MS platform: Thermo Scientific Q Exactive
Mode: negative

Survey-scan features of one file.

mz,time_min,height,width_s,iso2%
562.971,17.40,4.3e5,2,-
118.970,17.40,4.2e5,2,-
841.470,17.40,3.9e5,7,-
688.972,17.40,3.8e5,3,-
945.008,17.40,3.3e5,2,-
550.617,17.40,1.6e5,9,-
961.548,17.40,1.4e5,3,-
580.996,17.40,1.4e5,2,-
603.973,17.40,5.2e5,8,-
636.994,17.40,3.6e5,3,-
636.043,17.40,1.5e5,3,-
346.009,17.40,1.5e5,7,-
386.787,17.41,7.8e5,7,-
887.031,17.41,4.5e5,2,-
987.010,17.41,2.8e5,2,-
886.463,17.41,2.7e5,2,-
682.024,17.41,2.6e5,4,-
776.007,17.41,8.6e5,19,-
714.954,17.41,4.5e5,6,-
763.961,17.41,3.9e5,2,-
897.500,17.41,3.8e5,26,-
471.984,17.41,3.2e5,2,-
796.960,17.41,2.8e5,2,-
756.540,17.42,7.3e5,8,-
840.970,17.42,6.0e5,7,-
951.993,17.42,4.6e5,8,-
817.509,17.42,4.2e5,3,-
904.983,17.42,3.6e5,5,-
669.975,17.42,1.6e5,2,-
874.485,17.42,5.8e5,5,-
764.027,17.42,5.6e5,4,-
814.017,17.42,5.1e5,6,-
583.481,17.42,4.9e5,2,-
977.020,17.42,4.3e5,6,-
624.982,17.42,3.4e5,3,-
967.968,17.42,3.3e5,2,-
969.032,17.42,1.5e5,2,-
895.017,17.43,7.8e5,10,-
717.965,17.43,7.3e5,4,-
735.507,17.43,5.5e5,6,-
723.025,17.43,4.6e5,3,-
963.972,17.43,3.9e5,2,-
800.967,17.43,3.5e5,3,-
652.962,17.43,3.0e5,3,-
226.027,17.43,1.7e5,4,-
878.959,17.43,1.6e5,3,-
447.967,17.43,1.5e5,3,-
919.981,17.43,4.3e5,2,-
125.993,17.43,2.5e5,4,-
612.001,17.44,8.1e5,3,-
910.991,17.44,6.6e5,4,-
788.488,17.44,5.6e5,7,-
845.964,17.44,4.9e5,2,-
665.983,17.44,4.5e5,4,-
759.963,17.44,2.9e5,2,-
344.809,17.44,1.3e5,6,-
624.482,17.44,5.9e5,2,-
706.486,17.44,5.1e5,4,-
606.970,17.44,4.5e5,3,-
636.463,17.44,2.5e5,3,-
263.148,17.44,1.7e5,6,-
729.946,17.44,1.6e5,3,-
894.946,17.44,1.5e5,4,-
877.978,17.44,1.3e5,4,-
387.271,17.45,8.0e5,3,-
222.910,17.45,7.9e5,6,-
73.029,17.45,7.7e5,6,-
747.486,17.45,5.6e5,4,-
653.503,17.45,5.0e5,2,-
718.958,17.45,3.3e5,2,-
677.962,17.45,3.0e5,2,-
674.975,17.45,3.0e5,4,-
841.964,17.45,2.9e5,2,-
818.010,17.45,2.7e5,4,-
777.008,17.45,2.6e5,2,-
542.480,17.45,2.5e5,5,-
787.987,17.45,8.2e5,26,-
635.962,17.45,8.1e5,3,-
676.965,17.45,6.9e5,5,-
100.010,17.45,6.4e5,19,-
852.949,17.45,6.2e5,4,-
665.484,17.45,5.5e5,5,-
602.976,17.45,5.4e5,2,-
550.950,17.45,4.8e5,3,-
639.956,17.45,3.7e5,3,-
853.451,17.45,2.8e5,3,-
525.998,17.45,2.6e5,3,-
307.997,17.45,2.6e5,5,-
701.991,17.45,2.5e5,2,-
570.962,17.45,1.2e5,5,-
681.458,17.45,1.2e5,2,-
934.953,17.46,5.7e5,5,-
713.971,17.46,4.2e5,5,-
725.952,17.46,4.0e5,4,-
643.976,17.46,3.7e5,1,-
140.009,17.46,2.7e5,5,-
340.989,17.46,2.7e5,9,-
815.015,17.46,2.6e5,7,-
783.993,17.46,2.5e5,3,-
541.979,17.46,9.0e5,5,-
594.961,17.46,7.6e5,4,-
606.998,17.46,5.3e5,5,-
807.954,17.46,5.3e5,2,-
795.974,17.46,5.1e5,2,-
756.952,17.46,4.3e5,3,-
562.972,17.46,3.7e5,3,-
811.949,17.46,3.3e5,2,-
766.953,17.46,2.8e5,2,-
626.943,17.46,2.7e5,4,-
848.958,17.46,2.7e5,2,-
741.979,17.46,1.3e5,4,-
561.975,17.47,5.7e5,4,-
553.960,17.47,5.1e5,3,-
651.011,17.47,4.5e5,5,-
520.972,17.47,3.5e5,2,-
632.953,17.47,3.3e5,2,-
643.949,17.47,3.2e5,4,-
602.949,17.47,1.9e5,4,-
598.954,17.47,9.2e5,6,-
486.982,17.47,6.9e5,3,-
631.968,17.47,5.6e5,2,-
494.969,17.47,5.2e5,5,-
158.995,17.47,4.3e5,5,-
778.935,17.47,4.2e5,5,-
794.965,17.47,4.2e5,4,-
512.957,17.47,3.8e5,3,-
510.962,17.47,3.5e5,1,-
420.971,17.47,3.4e5,3,-
763.959,17.47,2.5e5,2,-
534.980,17.47,2.5e5,8,-
692.936,17.47,2.4e5,1,-
388.984,17.47,2.3e5,2,-
728.935,17.47,2.3e5,1,-
321.992,17.47,2.0e5,6,-
786.920,17.47,1.4e5,3,-
770.948,17.48,7.7e5,3,-
688.944,17.48,7.6e5,3,-
548.956,17.48,6.1e5,5,-
674.948,17.48,6.0e5,5,-
224.015,17.48,5.6e5,10,-
650.988,17.48,5.5e5,6,-
712.962,17.48,5.5e5,4,-
942.939,17.48,4.9e5,4,-
860.937,17.48,4.5e5,4,-
544.940,17.48,3.7e5,4,-
638.947,17.48,3.1e5,3,-
920.957,17.48,2.6e5,4,-
958.913,17.48,2.2e5,2,-
330.989,17.48,2.1e5,8,-
142.012,17.48,9.4e5,7,-
606.941,17.48,7.5e5,4,-
458.966,17.48,6.3e5,4,-
630.959,17.48,5.7e5,3,-
696.931,17.48,4.7e5,4,-
554.014,17.48,4.1e5,2,-
684.950,17.48,3.4e5,4,-
681.958,17.48,3.3e5,2,-
463.970,17.48,2.9e5,4,-
838.954,17.48,2.6e5,2,-
646.933,17.48,2.5e5,2,-
542.968,17.48,2.5e5,2,-
99.039,17.48,2.4e5,6,-
673.471,17.48,2.4e5,4,-
410.003,17.48,2.3e5,4,-
101.011,17.48,2.2e5,2,-
239.997,17.49,8.0e5,5,-
254.967,17.49,3.8e5,4,-
404.979,17.49,3.7e5,4,-
647.942,17.49,2.1e5,2,-
566.924,17.49,2.0e5,4,-
471.956,17.49,2.0e5,3,-
328.000,17.49,1.9e5,3,-
294.960,17.49,4.6e5,5,-
603.449,17.49,2.2e5,3,-
240.973,17.50,5.3e5,7,-
462.938,17.50,4.7e5,5,-
120.017,17.50,3.8e5,2,-
584.959,17.50,3.8e5,2,-
540.969,17.50,3.2e5,3,-
265.075,17.50,2.8e5,4,-
622.915,17.50,2.7e5,3,-
561.946,17.50,2.2e5,2,-
295.089,17.50,2.0e5,4,-
648.928,17.50,1.8e5,2,-
712.905,17.50,1.8e5,2,-
424.982,17.50,1.8e5,4,-
564.930,17.50,1.7e5,4,-
630.902,17.50,1.5e5,2,-
419.977,17.50,1.5e5,3,-
380.935,17.50,7.9e5,6,-
524.938,17.50,7.4e5,4,-
197.049,17.50,7.0e5,2,-
516.951,17.50,6.5e5,6,-
442.935,17.50,5.5e5,4,-
180.038,17.50,3.8e5,2,-
592.946,17.50,3.6e5,3,-
614.928,17.50,3.5e5,5,-
412.966,17.50,3.2e5,3,-
358.953,17.50,3.0e5,6,-
98.974,17.50,2.5e5,4,-
